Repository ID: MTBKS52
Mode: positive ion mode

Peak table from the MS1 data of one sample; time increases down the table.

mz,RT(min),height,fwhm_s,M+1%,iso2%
1486.737,6.02,1.1e1,5,-,-
469.104,6.05,1.7e1,4,-,-
241.881,6.05,1.4e1,4,-,-
982.765,6.05,1.1e1,4,-,-
700.188,6.06,5.1e1,4,-,-
659.187,6.06,5.0e1,7,-,-
186.954,6.07,4.1e1,19,-,-
599.128,6.08,1.3e1,3,-,-
114.970,6.08,1.3e1,4,-,-
775.211,6.10,3.8e1,4,-,-
690.204,6.11,6.5e1,5,-,-
112.017,6.11,2.2e1,5,-,-
102.010,6.11,1.2e1,6,-,-
331.082,6.12,2.3e1,6,-,-
690.194,6.14,6.3e1,4,-,-
629.125,6.14,2.0e1,5,-,-
159.965,6.16,1.6e1,11,-,-
141.959,6.16,3.6e1,11,-,-
145.932,6.21,2.1e1,7,-,-
558.151,6.22,1.6e1,4,-,-
145.921,6.23,1.3e1,6,-,-
115.968,6.24,1.6e1,7,-,-
801.206,6.24,1.5e1,7,-,-
115.075,6.27,1.4e1,3,-,-
111.979,6.27,2.3e1,11,-,-
139.988,6.27,1.1e1,4,-,-
143.044,6.29,1.2e1,4,-,-
287.051,6.30,4.5e1,6,-,-
331.082,6.31,2.4e1,4,-,-
689.205,6.32,6.4e1,4,52,-
110.018,6.32,1.8e1,3,-,-
161.132,6.32,1.7e1,4,-,-
431.122,6.33,3.3e1,4,-,-
509.147,6.33,2.6e1,5,-,-
430.122,6.33,6.0e1,4,-,-
399.200,6.34,4.1e1,5,-,-
112.016,6.34,3.3e1,6,-,-
130.965,6.35,5.9e1,44,-,-
197.152,6.35,1.3e1,7,-,-
669.181,6.36,2.3e1,6,-,-
982.921,6.36,1.2e1,2,-,-
114.971,6.37,1.4e1,4,-,-
100.506,6.38,1.8e1,17,-,-
169.978,6.38,1.2e1,5,-,-
171.988,6.39,1.4e1,6,-,-
112.954,6.40,1.8e1,9,-,-
760.215,6.40,1.5e1,4,-,-
556.148,6.41,2.1e1,4,-,-
115.964,6.41,1.4e1,6,-,-
112.959,6.41,1.3e1,4,-,-
186.955,6.42,3.8e1,4,-,-
803.212,6.43,2.5e1,4,-,-
779.222,6.43,2.0e1,5,45,-
169.972,6.43,1.8e1,9,-,-
418.070,6.43,1.1e1,5,-,-
114.965,6.44,1.3e1,7,-,-
139.981,6.44,1.2e1,5,-,-
874.160,6.44,3.5e1,7,-,-
810.256,6.44,2.9e1,5,-,-
419.089,6.47,3.3e1,4,-,-
186.954,6.49,5.8e1,2,-,-
141.958,6.49,4.2e1,20,-,-
115.962,6.49,1.3e1,4,-,-
113.963,6.51,7.1e1,64,-,-
157.998,6.51,1.8e1,10,-,-
186.956,6.52,4.8e1,3,-,-
111.982,6.52,2.1e1,5,-,-
112.961,6.53,1.8e1,5,-,-
169.977,6.55,1.7e1,7,-,-
115.959,6.55,1.7e1,5,-,-
171.992,6.57,1.4e1,6,-,-
145.926,6.59,1.7e1,10,-,-
114.970,6.63,1.6e1,3,-,-
128.950,6.65,6.6e1,44,-,-
154.983,6.65,1.3e1,5,-,-
764.361,6.66,1.3e1,5,-,-
112.956,6.67,2.0e1,8,-,-
156.970,6.70,1.3e1,6,-,-
113.962,6.71,6.3e1,16,-,-
110.016,6.71,2.2e1,23,-,-
139.982,6.71,1.4e1,4,-,-
143.957,6.72,1.5e1,10,-,-
141.956,6.73,4.1e1,16,-,-
100.507,6.74,1.9e1,13,-,-
145.931,6.76,1.8e1,4,-,-
112.016,6.78,3.1e1,13,-,-
112.957,6.78,2.1e1,3,-,-
145.934,6.80,2.5e1,4,-,-
115.970,6.84,1.7e1,4,-,-
114.967,6.85,1.8e1,11,-,-
139.985,6.85,1.4e1,6,-,-
110.018,6.87,1.8e1,5,-,-
113.014,6.87,1.2e1,4,-,-
186.955,6.88,5.7e1,27,-,-
110.014,6.93,2.4e1,4,-,-
141.958,6.94,4.7e1,6,-,-
154.992,6.94,1.3e1,4,-,-
100.509,6.95,1.5e1,9,-,-
241.879,6.96,1.9e1,4,-,-
159.963,6.97,1.4e1,5,-,-
171.992,6.98,1.3e1,4,-,-
139.986,6.99,1.4e1,5,-,-
111.982,6.99,2.4e1,9,-,-
141.955,7.01,4.5e1,5,-,-
169.970,7.01,1.9e1,6,-,-
112.957,7.01,1.6e1,4,-,-
128.952,7.02,5.0e1,4,-,-
143.959,7.02,1.6e1,6,-,-
114.968,7.02,1.6e1,3,-,-
130.965,7.03,7.2e1,55,-,-
113.962,7.03,6.3e1,17,-,-
599.307,7.04,3.7e1,4,-,-
100.506,7.04,2.3e1,23,-,-
557.151,7.05,2.4e1,5,-,-
115.965,7.05,1.9e1,22,-,-
110.017,7.05,1.9e1,6,-,-
430.005,7.05,1.6e1,3,-,-
145.923,7.05,1.4e1,3,-,-
171.990,7.05,1.4e1,5,-,-
159.967,7.06,1.6e1,4,-,-
498.151,7.07,1.4e1,5,-,-
549.130,7.14,2.4e1,6,-,-
159.116,7.14,1.7e1,5,-,-
169.979,7.15,2.0e1,6,-,-
110.020,7.15,2.0e1,7,-,-
177.121,7.16,1.9e1,5,-,-
196.134,7.16,1.5e1,4,-,-
159.959,7.16,1.2e1,6,-,-
383.147,7.20,6.6e1,8,28,74
713.367,7.20,5.7e1,3,-,-
267.066,7.20,1.9e1,5,-,-
679.430,7.20,3.6e1,5,-,-
235.168,7.20,2.4e1,4,-,-
154.986,7.20,1.1e1,4,-,-
149.131,7.21,4.7e1,6,-,-
184.981,7.21,1.2e1,4,-,-
360.271,7.22,5.1e1,4,-,-
708.335,7.22,1.2e1,3,-,-
557.158,7.24,2.5e1,7,-,-
112.013,7.25,3.7e1,30,-,-
497.136,7.26,2.8e1,7,-,-
159.962,7.26,1.5e1,7,-,-
241.881,7.26,1.4e1,4,-,-
141.955,7.30,3.7e1,7,-,-
115.963,7.30,2.4e1,18,-,-
186.953,7.31,4.7e1,15,-,-
100.505,7.31,2.0e1,8,-,-
159.958,7.32,1.4e1,3,-,-
112.958,7.37,1.5e1,7,-,-
258.894,7.37,1.1e1,4,-,-
186.958,7.38,5.2e1,5,-,-
159.962,7.39,1.9e1,7,-,-
141.957,7.40,4.6e1,7,-,-
169.974,7.42,1.9e1,4,-,-
139.989,7.42,1.5e1,4,-,-
145.927,7.43,1.5e1,15,-,-
186.954,7.46,6.2e1,9,-,-
110.016,7.46,2.3e1,24,-,-
143.958,7.46,1.3e1,3,-,-
141.960,7.47,4.4e1,5,-,-
165.124,7.48,2.4e1,3,-,-
283.061,7.48,1.2e1,3,-,-
159.966,7.48,1.3e1,6,-,-
158.004,7.50,1.5e1,3,-,-
112.015,7.51,3.0e1,11,-,-
112.013,7.52,3.2e1,10,-,-
110.019,7.52,1.8e1,4,-,-
354.234,7.55,5.3e1,4,-,-
143.955,7.55,1.6e1,5,-,-
111.974,7.56,1.9e1,5,-,-
307.079,7.57,5.4e1,6,-,-
266.054,7.57,5.3e1,5,-,-
165.121,7.57,4.2e1,4,-,-
147.113,7.57,3.3e1,7,-,-
612.277,7.57,2.8e1,4,-,-
251.124,7.57,1.8e1,4,-,-
165.126,7.58,5.0e1,6,-,-
323.081,7.58,2.4e1,3,-,-
683.485,7.58,1.3e1,6,-,-
177.121,7.60,2.2e1,6,-,-
100.507,7.61,1.8e1,16,-,-
269.170,7.61,1.6e1,4,-,-
266.058,7.62,6.2e1,2,-,-
139.982,7.64,1.6e1,4,-,-
366.145,7.64,7.0e1,10,-,-
307.083,7.64,6.3e1,12,24,-
601.318,7.64,5.3e1,4,-,-
213.144,7.64,4.6e1,4,-,-
362.285,7.64,3.5e1,10,-,-
483.235,7.64,3.4e1,3,-,-
105.067,7.64,1.3e1,2,-,-
149.131,7.65,7.3e1,8,17,-
177.126,7.65,3.8e1,4,-,-
135.113,7.65,3.6e1,11,-,-
507.358,7.65,3.4e1,4,-,-
133.096,7.65,3.4e1,5,-,-
162.133,7.65,3.2e1,3,-,-
851.534,7.65,2.6e1,2,-,-
167.144,7.65,2.4e1,5,-,-
685.455,7.65,2.1e1,4,-,-
297.224,7.65,1.4e1,6,-,-
481.307,7.66,5.3e1,4,-,-
301.249,7.68,2.9e1,8,-,-
111.982,7.68,2.3e1,8,-,-
141.960,7.70,3.5e1,4,-,-
115.965,7.70,1.6e1,8,-,-
452.238,7.72,1.8e1,6,-,-
105.069,7.72,1.4e1,5,-,-
119.082,7.73,3.9e1,6,-,-
154.989,7.73,1.3e1,4,-,-
273.080,7.74,3.5e1,4,-,-
504.208,7.74,2.8e1,3,-,-
309.105,7.74,2.3e1,6,-,-
158.003,7.74,1.4e1,7,-,-
467.271,7.74,1.2e1,5,-,-
750.292,7.75,2.8e1,4,-,-
536.150,7.75,2.4e1,4,-,-
133.099,7.75,2.7e1,4,-,-
481.229,7.75,1.2e1,3,-,-
171.979,7.77,1.1e1,3,-,-
145.931,7.78,2.2e1,4,-,-
130.962,7.79,5.6e1,8,-,-
141.956,7.81,3.2e1,8,-,-
110.018,7.81,2.5e1,8,-,-
112.014,7.82,4.0e1,16,-,-
143.958,7.82,1.5e1,6,-,-
110.014,7.83,2.5e1,13,-,-
112.956,7.83,1.8e1,5,-,-
186.955,7.85,6.8e1,13,-,-
113.963,7.86,6.9e1,50,-,-
115.962,7.86,2.5e1,7,-,-
680.261,7.86,1.4e1,5,-,-
602.331,7.87,1.7e1,5,-,-
157.994,7.88,1.7e1,4,-,-
145.923,7.89,2.1e1,8,-,-
568.313,7.90,2.4e1,4,-,-
531.279,7.91,2.1e1,7,-,-
141.959,7.92,4.9e1,6,-,-
111.979,7.92,2.6e1,9,-,-
112.959,7.92,1.8e1,4,-,-
143.962,7.93,1.6e1,3,-,-
524.253,7.95,1.6e1,4,-,-
141.957,7.96,4.1e1,7,-,-
602.349,7.97,3.2e1,4,-,-
117.948,7.97,1.1e1,4,-,-
641.230,7.98,1.4e1,4,-,-
257.224,8.00,5.4e1,4,-,-
568.320,8.00,4.2e1,7,-,-
679.259,8.00,2.3e1,5,-,-
532.298,8.00,1.7e1,6,-,-
636.223,8.02,2.5e1,4,-,-
301.246,8.03,7.3e1,6,-,-
531.287,8.03,5.5e1,6,33,-
111.980,8.03,2.5e1,9,-,-
605.287,8.03,1.2e1,4,-,-
139.984,8.03,2.1e1,4,-,-
141.962,8.04,4.7e1,9,13,-
485.282,8.04,1.9e1,5,-,-
159.964,8.05,1.7e1,4,-,-
145.926,8.06,1.9e1,7,-,-
111.519,8.07,1.3e1,6,-,-
117.933,8.08,1.1e1,9,-,-
679.245,8.10,1.4e1,2,-,-
143.953,8.13,2.0e1,5,-,-
114.971,8.13,1.7e1,10,-,-
111.983,8.13,2.5e1,18,-,-
158.001,8.13,1.8e1,5,-,-
241.883,8.15,2.2e1,9,-,-
169.975,8.15,2.1e1,17,-,-
143.959,8.17,1.4e1,4,-,-
159.961,8.17,1.3e1,4,-,-
111.977,8.18,2.5e1,6,-,-
171.990,8.18,1.2e1,6,-,-
114.970,8.19,1.4e1,7,-,-
158.000,8.23,1.1e1,4,-,-
111.516,8.24,1.4e1,5,-,-
159.959,8.25,1.6e1,4,-,-
100.506,8.27,2.1e1,24,-,-
143.948,8.27,1.2e1,4,-,-
115.961,8.28,2.3e1,12,-,-
258.884,8.28,1.3e1,4,-,-
115.966,8.30,1.9e1,11,-,-
117.951,8.30,1.1e1,3,-,-
100.011,8.31,1.1e1,4,-,-
154.990,8.34,1.7e1,5,-,-
241.879,8.35,1.8e1,6,-,-
143.957,8.35,2.1e1,8,-,-
141.958,8.39,5.0e1,27,-,-
111.980,8.39,3.3e1,14,-,-
112.955,8.40,2.0e1,4,-,-
303.883,8.40,1.2e1,5,-,-
100.502,8.41,1.6e1,5,-,-
241.886,8.41,1.5e1,5,-,-
171.995,8.41,1.4e1,4,-,-
113.963,8.41,6.9e1,170,-,-
158.001,8.41,1.9e1,6,-,-
111.518,8.41,1.7e1,9,-,-
114.965,8.42,1.6e1,9,-,-
184.980,8.42,1.4e1,4,-,-
143.956,8.44,2.5e1,7,-,-
139.988,8.46,1.6e1,4,-,-
186.956,8.46,6.0e1,27,-,-
115.964,8.46,2.2e1,14,-,-
353.228,8.47,1.5e1,7,-,-
128.949,8.48,6.1e1,24,-,-
112.956,8.51,2.0e1,8,-,-
111.516,8.53,1.5e1,8,-,-
169.977,8.54,1.9e1,3,-,-
158.002,8.57,1.9e1,9,-,-
265.104,8.58,2.9e1,6,-,-
139.982,8.58,2.1e1,5,-,-
139.988,8.59,2.1e1,17,-,-
186.953,8.62,5.7e1,5,-,-
184.979,8.63,2.0e1,7,-,-
112.514,8.63,1.1e1,5,-,-
169.978,8.65,1.4e1,3,-,-
171.991,8.66,1.5e1,7,-,-
112.953,8.67,1.7e1,5,-,-
117.940,8.67,1.5e1,3,-,-
114.968,8.67,1.4e1,4,-,-
387.173,8.68,1.4e1,4,-,-
112.960,8.69,1.8e1,5,-,-
111.981,8.70,2.5e1,12,-,-
100.008,8.71,1.1e1,14,-,-
100.507,8.72,2.6e1,27,-,-
241.884,8.72,2.6e1,2,-,-
165.984,8.72,1.3e1,4,-,-
265.099,8.73,3.3e1,4,-,-
128.951,8.76,5.4e1,4,-,-
115.962,8.76,2.1e1,18,-,-
157.999,8.77,1.9e1,12,-,-
130.964,8.78,5.8e1,13,-,-
258.883,8.78,1.6e1,10,-,-
143.955,8.79,2.1e1,10,-,-
303.885,8.79,1.3e1,4,-,-
171.990,8.79,1.5e1,7,-,-
154.989,8.80,1.9e1,5,-,-
114.972,8.80,1.3e1,4,-,-
110.016,8.82,2.8e1,69,-,-
156.970,8.82,2.2e1,4,-,-
140.990,8.85,1.6e1,3,-,-
169.976,8.85,1.9e1,4,-,-
186.953,8.86,6.2e1,20,-,-
159.960,8.88,1.6e1,4,-,-
171.996,8.88,1.4e1,3,-,-
169.971,8.89,1.9e1,6,-,-
111.983,8.90,2.7e1,6,-,-
139.985,8.90,2.4e1,8,-,-
130.966,8.91,5.4e1,5,-,-
275.197,8.95,2.1e1,5,-,-
117.956,8.95,1.6e1,7,-,-
288.286,8.96,1.1e1,5,-,-
112.954,8.96,1.5e1,7,-,-
149.951,8.96,1.2e1,4,-,-
112.013,8.97,5.3e1,38,-,-
145.928,8.99,2.0e1,4,-,-
111.982,9.00,1.7e1,4,-,-
114.970,9.00,1.4e1,6,-,-
186.958,9.01,5.5e1,4,-,-
143.955,9.01,2.1e1,21,-,-
121.057,9.01,2.0e1,2,-,-
433.236,9.03,3.4e1,4,-,-
487.096,9.03,1.6e1,4,-,-
790.384,9.04,1.8e1,4,-,-
112.014,9.05,5.0e1,14,-,-
111.978,9.06,1.9e1,4,-,-
115.963,9.08,2.6e1,7,-,-
474.249,9.10,1.7e1,6,-,-
128.951,9.11,6.3e1,70,-,-
156.969,9.11,1.7e1,3,-,-
288.283,9.12,1.7e1,6,-,-
145.926,9.12,1.4e1,6,-,-
366.042,9.13,2.0e1,6,-,-
141.958,9.14,4.5e1,11,-,-
147.061,9.15,1.7e1,4,-,-
268.125,9.15,1.6e1,4,-,-
158.001,9.15,1.5e1,5,-,-
235.013,9.15,1.3e1,4,-,-
486.093,9.16,6.7e1,4,-,-
489.098,9.16,2.2e1,4,-,-
488.111,9.16,1.1e1,7,-,-
790.366,9.17,6.7e1,5,45,-
145.935,9.17,2.4e1,7,-,-
369.169,9.18,3.5e1,3,-,-
425.137,9.18,3.4e1,6,-,-
156.964,9.18,1.5e1,4,-,-
268.128,9.18,1.2e1,2,-,-
130.965,9.20,5.1e1,26,-,-
169.977,9.21,1.8e1,11,-,-
171.991,9.21,1.6e1,9,-,-
159.963,9.21,1.4e1,6,-,-
288.285,9.23,3.7e1,4,-,-
139.987,9.23,2.6e1,5,-,-
114.967,9.23,2.6e1,2,-,-
112.961,9.23,1.9e1,10,-,-
113.010,9.27,1.3e1,7,-,-
159.966,9.29,2.3e1,6,-,-
114.973,9.29,1.4e1,4,-,-
111.977,9.29,2.1e1,4,-,-
241.885,9.31,3.1e1,5,-,-
